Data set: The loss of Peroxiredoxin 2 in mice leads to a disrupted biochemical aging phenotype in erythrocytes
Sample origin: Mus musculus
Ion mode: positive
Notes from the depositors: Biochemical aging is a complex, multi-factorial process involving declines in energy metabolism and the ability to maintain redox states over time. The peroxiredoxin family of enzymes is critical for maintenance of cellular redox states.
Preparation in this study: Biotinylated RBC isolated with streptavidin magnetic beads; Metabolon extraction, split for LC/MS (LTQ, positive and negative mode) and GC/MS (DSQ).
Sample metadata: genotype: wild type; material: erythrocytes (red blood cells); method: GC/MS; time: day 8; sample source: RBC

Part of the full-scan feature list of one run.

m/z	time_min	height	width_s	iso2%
53.2	3.52	1.5e5	1	-
52.0	3.52	1.4e5	1	-
51.2	3.52	8.1e4	3	-
193.6	3.52	6.1e4	1	-
162.4	3.53	1.4e5	1	-
178.2	3.54	1.4e5	2	9
153.0	3.54	7.0e4	1	-
152.2	3.54	6.6e4	1	-
62.9	3.54	9.3e4	1	-
186.2	3.55	6.2e4	1	-
170.1	3.55	2.6e5	2	-
78.0	3.55	1.9e5	1	-
169.1	3.55	8.6e4	2	-
79.1	3.55	8.5e4	2	-
139.2	3.55	8.2e4	2	-
267.2	3.55	6.1e4	2	-
140.3	3.56	2.6e5	1	-
129.1	3.56	2.2e5	1	-
97.5	3.56	2.1e5	2	-
154.5	3.56	1.6e5	2	-
112.1	3.56	1.2e5	2	-
126.1	3.56	1.0e5	2	-
82.1	3.56	1.0e5	1	-
96.8	3.56	9.5e4	2	-
81.1	3.56	9.4e4	1	-
96.0	3.56	9.1e4	2	-
161.0	3.56	7.5e4	2	-
206.3	3.56	6.7e4	1	-
155.1	3.56	2.5e5	2	-
53.0	3.56	2.4e5	1	-
88.1	3.56	1.5e5	1	-
65.6	3.56	1.3e5	2	-
83.1	3.56	1.3e5	2	-
127.0	3.56	9.0e4	2	-
66.9	3.56	8.6e4	1	-
63.2	3.56	7.0e4	2	-
189.3	3.58	6.6e4	4	-
88.1	3.59	6.9e4	2	-
60.1	3.59	6.7e4	1	-
130.8	3.60	6.5e4	1	-
206.2	3.61	9.0e4	2	-
190.1	3.61	8.6e4	4	-
205.2	3.62	7.1e4	1	-
50.4	3.62	6.6e4	2	-
145.8	3.62	1.1e5	3	-
119.7	3.62	1.3e5	2	-
105.2	3.63	2.7e5	2	-
120.1	3.63	2.4e5	3	13
67.1	3.64	8.7e4	2	-
129.6	3.64	1.0e5	1	-
280.7	3.64	1.0e5	1	-
82.1	3.64	6.6e4	1	-
125.7	3.65	9.9e4	2	-
85.9	3.65	2.5e5	2	-
126.0	3.65	2.1e5	4	-
71.0	3.66	2.5e5	1	-
78.2	3.66	1.3e5	3	-
141.2	3.66	1.2e5	2	-
60.9	3.66	6.7e4	2	-
79.1	3.66	6.3e4	3	-
145.1	3.66	1.3e5	3	-
77.9	3.66	1.0e5	3	-
51.2	3.67	8.3e4	2	-
129.1	3.67	2.8e5	1	-
128.0	3.67	1.1e5	2	-
116.0	3.67	3.0e5	1	-
128.4	3.67	1.3e5	1	-
102.2	3.67	1.2e5	2	-
157.1	3.67	8.0e4	2	-
173.2	3.67	8.0e4	2	-
98.2	3.67	7.2e4	1	-
171.3	3.67	6.5e4	2	-
101.1	3.67	6.1e4	3	-
60.1	3.68	7.4e4	2	-
209.2	3.70	1.6e5	1	-
220.9	3.70	9.5e4	1	-
279.3	3.70	6.5e4	2	-
280.3	3.70	2.5e5	1	-
265.1	3.70	2.2e5	3	-
105.1	3.70	1.6e5	1	-
249.1	3.70	1.3e5	1	-
266.1	3.70	1.0e5	1	-
193.9	3.70	8.3e4	1	7
125.1	3.70	7.7e4	1	-
267.1	3.70	7.2e4	1	-
83.8	3.70	1.5e5	2	-
54.1	3.70	1.4e5	1	-
99.2	3.70	1.2e5	1	-
251.2	3.70	8.6e4	2	-
78.0	3.71	1.0e5	5	-
83.1	3.71	7.5e4	2	-
194.2	3.71	6.9e4	2	-
96.1	3.71	1.2e5	6	-
116.3	3.72	1.6e5	2	-
225.2	3.72	1.5e5	1	-
261.3	3.72	1.2e5	1	-
94.9	3.72	1.2e5	2	-
145.0	3.72	1.1e5	2	-
118.5	3.72	8.4e4	2	-
159.0	3.72	7.8e4	2	-
83.5	3.72	6.7e4	1	-
101.1	3.72	6.7e4	2	-
71.1	3.72	2.6e5	2	-
117.1	3.72	2.5e5	1	-
103.0	3.72	2.2e5	1	-
190.1	3.72	2.1e5	2	-
208.1	3.72	2.1e5	3	-
132.2	3.72	2.0e5	1	-
193.1	3.72	1.9e5	3	-
115.1	3.72	1.8e5	1	-
265.3	3.72	1.8e5	2	-
119.1	3.72	1.6e5	1	-
119.8	3.72	1.4e5	4	-
95.3	3.72	1.1e5	2	-
173.1	3.72	8.3e4	1	-
66.1	3.72	7.5e4	2	-
203.9	3.72	6.6e4	3	-
87.9	3.72	6.2e4	2	-
204.4	3.72	1.4e5	1	-
114.2	3.72	9.4e4	2	-
146.2	3.73	1.4e5	2	-
66.8	3.73	6.1e4	2	-
170.0	3.74	7.2e4	2	-
187.4	3.75	8.2e4	1	-
133.4	3.75	8.2e4	2	-
55.1	3.75	8.0e4	1	-
114.0	3.75	6.1e4	1	-
100.1	3.75	1.8e5	3	-
70.0	3.76	2.4e5	1	-
146.5	3.76	2.3e5	2	-
68.3	3.76	7.9e4	2	-
66.3	3.77	1.0e5	1	-
103.1	3.77	1.2e5	2	-
86.4	3.77	1.0e5	2	-
95.9	3.77	6.5e4	1	-
105.1	3.78	1.2e5	2	-
145.8	3.78	6.5e4	3	-
280.2	3.78	6.4e4	2	-
96.9	3.79	6.5e4	1	-
190.5	3.80	6.7e4	1	-
280.7	3.80	1.1e5	2	-
187.8	3.80	9.8e4	3	-
205.7	3.81	7.2e4	2	-
158.3	3.83	7.3e4	1	-
249.2	3.83	7.2e4	1	-
84.4	3.83	6.3e4	4	-
117.1	3.85	6.8e4	2	-
66.1	3.86	6.9e4	4	-
131.1	3.87	7.1e4	4	-
89.2	3.88	6.6e4	1	-
149.1	3.88	1.0e5	2	-
55.1	3.89	2.9e5	2	-
106.1	3.89	2.8e5	1	-
68.2	3.89	2.6e5	1	-
113.0	3.89	2.5e5	2	-
83.6	3.89	2.0e5	2	-
197.2	3.89	1.5e5	1	-
180.3	3.89	6.5e4	2	-
67.0	3.89	6.4e4	2	-
143.1	3.89	6.4e4	1	-
97.1	3.89	2.4e5	2	-
182.0	3.89	2.0e5	2	-
114.0	3.89	1.9e5	1	-
96.0	3.89	1.8e5	2	-
51.0	3.89	1.6e5	2	-
168.2	3.89	1.4e5	2	-
99.1	3.89	1.2e5	2	-
50.2	3.89	1.1e5	1	-
98.1	3.89	1.1e5	2	-
181.3	3.89	8.7e4	2	-
52.1	3.89	7.9e4	2	-
154.1	3.90	1.9e5	2	-
66.0	3.90	1.0e5	4	-
53.2	3.90	9.1e4	2	-
280.2	3.90	6.1e4	3	-
104.8	3.90	1.4e5	1	-
120.1	3.91	2.6e5	2	-
105.2	3.91	2.5e5	1	-
119.2	3.91	1.1e5	2	-
146.4	3.91	1.4e5	2	-
265.1	3.91	6.5e4	3	-
103.0	3.91	6.5e4	2	-
190.7	3.92	9.4e4	2	-
63.1	3.92	8.5e4	1	-
99.7	3.93	2.0e5	1	-
96.1	3.93	9.1e4	2	-
248.1	3.94	8.9e4	1	-
132.2	3.95	7.5e4	2	-
130.8	3.95	9.2e4	3	-
93.0	3.95	7.9e4	1	-
61.1	3.96	8.0e4	1	-
143.1	3.96	7.4e4	3	-
172.2	3.96	6.2e4	2	-
66.4	3.97	8.4e4	3	-
146.4	3.97	1.6e5	3	-
149.1	3.97	1.1e5	4	-
84.0	3.98	7.4e4	2	-
190.2	3.98	6.6e4	3	-
143.2	4.00	6.5e4	1	-
205.2	4.00	6.1e4	2	-
251.1	4.01	1.2e5	1	16
221.2	4.01	6.6e4	3	-
187.6	4.03	8.3e4	3	-
116.2	4.03	6.2e4	2	-
71.0	4.03	2.1e5	2	-
68.2	4.03	1.1e5	1	-
98.2	4.04	2.7e5	1	-
70.1	4.04	2.4e5	1	-
55.1	4.04	2.0e5	1	-
57.2	4.04	1.6e5	2	-
124.2	4.04	1.5e5	1	-
191.2	4.04	1.5e5	11	-
54.1	4.04	1.4e5	1	-
84.1	4.04	1.3e5	1	-
141.2	4.04	1.3e5	1	-
96.1	4.04	1.2e5	3	-
113.2	4.04	1.2e5	2	-
67.0	4.04	1.1e5	1	-
85.1	4.04	1.0e5	1	-
52.1	4.04	7.0e4	2	-
131.2	4.04	9.3e4	1	-
112.3	4.04	8.8e4	1	-
156.0	4.04	6.1e4	2	-
87.1	4.05	8.3e4	2	-
130.7	4.05	8.0e4	2	-
247.6	4.06	9.1e4	1	-
282.0	4.06	6.2e4	3	-
248.3	4.06	2.1e5	1	-
249.2	4.06	6.8e4	1	-
187.5	4.07	7.4e4	1	-
193.1	4.08	1.2e5	3	-
167.2	4.08	7.8e4	2	-
67.1	4.08	6.2e4	4	-
222.2	4.09	2.7e5	1	-
265.1	4.09	2.7e5	1	-
189.1	4.09	2.6e5	1	-
223.1	4.09	2.2e5	1	-
70.1	4.09	2.1e5	2	-
137.1	4.09	1.9e5	2	-
116.1	4.09	1.8e5	1	-
120.0	4.09	1.6e5	4	-
196.0	4.09	1.6e5	1	-
177.3	4.09	1.5e5	1	-
55.1	4.09	1.4e5	1	-
250.2	4.09	1.4e5	1	-
85.2	4.09	1.2e5	1	-
136.1	4.09	1.1e5	1	-
61.1	4.09	1.0e5	2	-
60.2	4.09	1.0e5	1	-
206.1	4.09	9.9e4	2	-
117.9	4.09	7.9e4	1	-
123.1	4.09	7.8e4	1	-
122.1	4.09	7.3e4	1	-
125.9	4.09	6.5e4	2	-
130.1	4.09	2.5e5	1	-
134.1	4.09	2.4e5	1	-
119.1	4.09	2.3e5	1	-
178.1	4.09	2.2e5	1	12
103.0	4.09	2.0e5	1	-
316.1	4.09	2.0e5	1	14
144.0	4.09	1.9e5	1	-
143.0	4.09	1.8e5	1	-
121.1	4.09	1.8e5	1	-
205.2	4.09	1.6e5	1	-
172.3	4.09	1.4e5	2	-
57.1	4.09	1.4e5	2	-
104.1	4.09	1.3e5	1	-
118.3	4.09	1.2e5	2	-
87.1	4.09	1.2e5	1	-
66.1	4.09	1.1e5	2	-
105.0	4.09	1.0e5	1	-
113.1	4.09	9.9e4	2	-
129.0	4.09	9.0e4	1	-
251.0	4.09	8.3e4	1	-
315.3	4.09	7.9e4	1	-
260.4	4.09	7.9e4	2	-
194.3	4.09	7.5e4	4	-
246.2	4.09	7.1e4	1	-
114.1	4.09	6.8e4	1	-
91.0	4.09	6.4e4	1	-
265.4	4.09	2.6e5	2	-
196.3	4.09	1.1e5	1	-
63.1	4.09	1.0e5	1	-
209.1	4.09	9.9e4	3	-
61.0	4.09	9.2e4	2	-
99.2	4.09	6.4e4	2	-
219.7	4.09	6.3e4	1	-
68.2	4.12	7.0e4	2	-
56.1	4.12	1.5e5	2	-
195.2	4.12	8.5e4	1	-
281.6	4.13	8.2e4	1	-
210.2	4.13	7.9e4	1	-
165.2	4.13	6.8e4	1	-
120.2	4.14	1.1e5	5	-
87.2	4.14	6.9e4	2	-
188.7	4.15	8.9e4	2	-
189.3	4.16	6.9e4	3	-
295.2	4.16	1.9e5	1	-
191.1	4.16	1.3e5	2	-
296.2	4.16	9.2e4	1	-
187.7	4.16	9.2e4	3	-
205.6	4.16	7.1e4	3	-
206.4	4.16	2.0e5	3	-
145.8	4.17	6.8e4	2	-
133.0	4.18	1.2e5	4	-
225.1	4.20	2.0e5	1	-
318.1	4.20	1.8e5	1	-
189.2	4.20	7.5e4	2	-
95.9	4.21	8.3e4	2	-
206.1	4.21	9.4e4	1	-
63.0	4.21	6.4e4	3	-
115.0	4.22	2.1e5	1	-
174.3	4.22	1.0e5	1	-
146.2	4.22	9.0e4	2	-
100.1	4.22	8.6e4	3	-
131.2	4.22	7.8e4	3	-
56.1	4.23	1.1e5	2	-
85.2	4.23	9.2e4	1	-
130.8	4.23	6.6e4	3	-
96.1	4.24	8.9e4	1	-
170.1	4.24	7.4e4	5	-
209.2	4.24	6.9e4	1	-
282.2	4.26	7.8e4	1	-
209.1	4.26	8.6e4	2	-
143.0	4.26	6.5e4	2	-
206.7	4.27	1.7e5	1	-
190.7	4.27	7.9e4	2	-
281.3	4.29	1.6e5	2	-
57.2	4.31	1.5e5	1	-
117.3	4.31	6.5e4	2	-
295.2	4.32	1.6e5	1	26
283.2	4.32	6.3e4	3	-
205.8	4.32	9.7e4	2	-
133.0	4.33	7.8e4	1	-
100.1	4.34	1.7e5	1	-
173.2	4.35	1.0e5	2	-
151.1	4.36	9.6e4	3	-
187.6	4.36	8.4e4	3	-
188.1	4.36	2.8e5	2	-
69.0	4.36	2.5e5	2	-
130.3	4.36	2.3e5	1	-
51.2	4.36	1.3e5	2	-
89.2	4.36	1.3e5	1	-
150.9	4.36	1.1e5	2	-
94.1	4.36	7.6e4	1	-
104.1	4.36	6.1e4	2	-
103.1	4.37	2.9e5	1	-
132.1	4.37	2.9e5	1	-
61.1	4.37	2.9e5	1	16
102.1	4.37	2.9e5	1	-
57.1	4.37	2.6e5	1	-
70.0	4.37	2.2e5	1	-
60.2	4.37	1.8e5	1	-
144.1	4.37	1.8e5	1	-
203.1	4.37	1.6e5	1	-
88.9	4.37	1.6e5	1	-
56.2	4.37	1.6e5	2	-
188.7	4.37	1.4e5	2	-
86.1	4.37	1.3e5	2	-
143.3	4.37	1.2e5	1	-
105.1	4.37	1.2e5	1	-
175.2	4.37	1.1e5	1	-
85.1	4.37	1.1e5	1	-
52.9	4.37	8.9e4	2	-
114.0	4.37	8.9e4	1	-
78.2	4.37	8.8e4	1	-
129.1	4.37	2.5e5	1	-
187.2	4.37	8.1e4	2	-
186.2	4.37	6.9e4	1	-
64.9	4.37	6.8e4	1	-
84.0	4.38	6.4e4	4	-
68.4	4.39	6.2e4	2	-
86.2	4.41	9.8e4	3	-
190.1	4.41	7.4e4	2	-
206.2	4.41	7.0e4	4	-
170.1	4.42	8.8e4	6	-
148.8	4.42	7.0e4	2	-
223.1	4.43	6.6e4	1	-
265.1	4.43	6.1e4	1	-
222.2	4.43	1.7e5	1	-
133.1	4.43	1.5e5	2	-
103.1	4.43	1.2e5	1	-
209.1	4.45	1.1e5	4	-
115.1	4.46	8.4e4	1	-
151.2	4.47	1.2e5	1	-
169.9	4.47	9.4e4	4	-
187.3	4.47	9.4e4	2	-
130.2	4.47	9.1e4	2	-
106.7	4.47	7.5e4	1	-
71.3	4.47	2.6e5	2	-
58.1	4.47	2.5e5	2	-
70.1	4.47	2.4e5	1	-
189.2	4.47	2.0e5	2	-
131.2	4.47	2.0e5	1	-
101.3	4.47	1.8e5	1	-
177.2	4.47	1.8e5	1	25
86.1	4.47	1.4e5	2	-
55.1	4.47	1.3e5	2	-
144.1	4.47	1.3e5	2	-
180.2	4.47	1.2e5	1	-
